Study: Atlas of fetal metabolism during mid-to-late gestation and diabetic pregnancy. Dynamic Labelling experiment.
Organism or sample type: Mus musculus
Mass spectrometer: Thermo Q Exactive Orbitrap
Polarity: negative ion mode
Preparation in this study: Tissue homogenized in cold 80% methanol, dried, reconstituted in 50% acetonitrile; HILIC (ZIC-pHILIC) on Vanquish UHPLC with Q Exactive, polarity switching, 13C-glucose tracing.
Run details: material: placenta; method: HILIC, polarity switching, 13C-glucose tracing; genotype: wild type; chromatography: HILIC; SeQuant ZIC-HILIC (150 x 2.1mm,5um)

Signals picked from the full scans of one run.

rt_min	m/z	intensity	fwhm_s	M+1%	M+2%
4.02	302.059	1.1e4	20	-	-
4.02	114.957	1.0e4	33	-	-
4.02	175.011	1.0e4	14	-	-
4.02	166.062	9.8e3	20	-	-
4.07	245.077	1.3e5	24	11	-
4.07	150.016	9.7e4	30	-	-
4.07	198.112	8.0e4	27	-	-
4.07	253.049	3.2e4	20	-	-
4.07	135.065	2.4e4	26	-	-
4.07	209.053	2.1e4	17	-	-
4.07	267.059	1.9e4	17	-	-
4.07	174.039	1.5e4	17	-	-
4.07	361.945	1.5e4	30	-	-
4.07	413.166	1.1e4	17	-	-
4.07	221.081	1.1e4	23	-	-
4.07	229.934	9.6e3	17	-	-
4.13	197.004	6.7e4	20	-	-
4.13	91.039	4.1e4	20	-	-
4.13	302.969	3.9e4	20	-	-
4.13	262.976	3.8e4	20	-	-
4.13	236.997	3.3e4	17	-	-
4.13	206.005	2.5e4	13	-	-
4.13	368.940	2.4e4	17	-	-
4.13	140.985	2.0e4	29	-	-
4.13	139.050	1.9e4	30	-	-
4.13	401.937	1.6e4	17	-	-
4.13	411.126	1.5e4	30	-	-
4.13	134.022	1.5e4	13	-	-
4.13	142.050	1.2e4	36	-	-
4.13	379.955	1.1e4	13	-	-
4.18	404.130	6.5e4	20	-	-
4.18	144.029	5.2e4	23	-	-
4.18	343.111	4.6e4	17	-	-
4.18	218.019	4.3e4	13	-	-
4.18	126.018	4.0e4	23	-	-
4.18	281.053	3.1e4	13	-	-
4.18	295.973	3.0e4	27	-	-
4.18	136.027	2.9e4	19	-	-
4.18	437.072	2.5e4	36	-	-
4.18	447.208	2.1e4	46	-	-
4.18	374.155	1.8e4	13	-	-
4.18	455.083	1.8e4	66	-	-
4.18	273.991	1.7e4	13	-	-
4.18	346.056	1.5e4	13	-	-
4.18	149.059	1.3e4	48	-	-
4.18	153.029	1.2e4	20	-	-
4.18	190.071	1.0e4	30	-	-
4.24	144.044	1.3e5	19	-	-
4.24	146.060	1.2e5	19	-	-
4.24	313.137	9.7e4	16	15	-
4.24	168.026	9.1e4	23	-	-
4.24	207.076	8.1e4	19	-	-
4.24	188.045	4.9e4	19	-	-
4.24	208.019	3.0e4	19	-	-
4.24	255.981	2.9e4	42	-	-
4.24	137.023	2.7e4	19	-	-
4.24	229.058	2.7e4	13	-	-
4.24	245.038	2.7e4	24	-	-
4.24	182.012	2.5e4	13	-	-
4.24	82.028	2.5e4	73	-	-
4.24	148.951	1.9e4	141	-	-
4.24	231.022	1.5e4	13	-	-
4.24	130.074	1.2e4	13	-	-
4.24	224.082	1.2e4	36	-	-
4.24	70.028	1.2e4	13	-	-
4.24	120.995	1.1e4	39	-	-
4.24	117.927	1.0e4	30	-	-
4.29	187.071	1.4e5	29	8	-
4.29	74.023	1.3e5	26	-	-
4.29	130.090	1.2e5	16	-	-
4.29	98.023	1.1e5	35	-	-
4.29	172.956	9.1e4	33	-	-
4.29	283.163	8.9e4	19	-	-
4.29	154.946	5.9e4	33	-	-
4.29	130.092	5.7e4	26	-	-
4.29	104.034	5.0e4	22	-	-
4.29	183.065	3.6e4	26	-	-
4.29	134.893	3.4e4	16	-	-
4.29	253.118	3.4e4	23	-	-
4.29	232.924	3.2e4	10	-	-
4.29	186.112	3.0e4	60	-	-
4.29	84.044	3.0e4	22	-	-
4.29	166.059	3.0e4	56	-	-
4.29	130.078	2.7e4	22	-	-
4.29	176.001	2.7e4	16	-	-
4.29	418.182	2.4e4	64	-	-
4.29	219.097	2.3e4	33	-	-
4.29	417.178	2.1e4	19	-	-
4.29	130.069	1.7e4	25	-	-
4.29	208.984	1.6e4	13	-	-
4.29	256.093	1.6e4	22	-	-
4.29	172.097	1.4e4	19	-	-
4.29	447.978	1.4e4	16	-	-
4.29	139.075	1.3e4	48	-	-
4.29	132.866	1.3e4	45	-	-
4.29	225.076	1.2e4	42	-	-
4.29	96.991	1.2e4	36	-	-
4.29	211.133	9.8e3	45	-	-
4.29	461.158	8.8e3	23	-	-
4.34	158.081	7.9e4	35	-	-
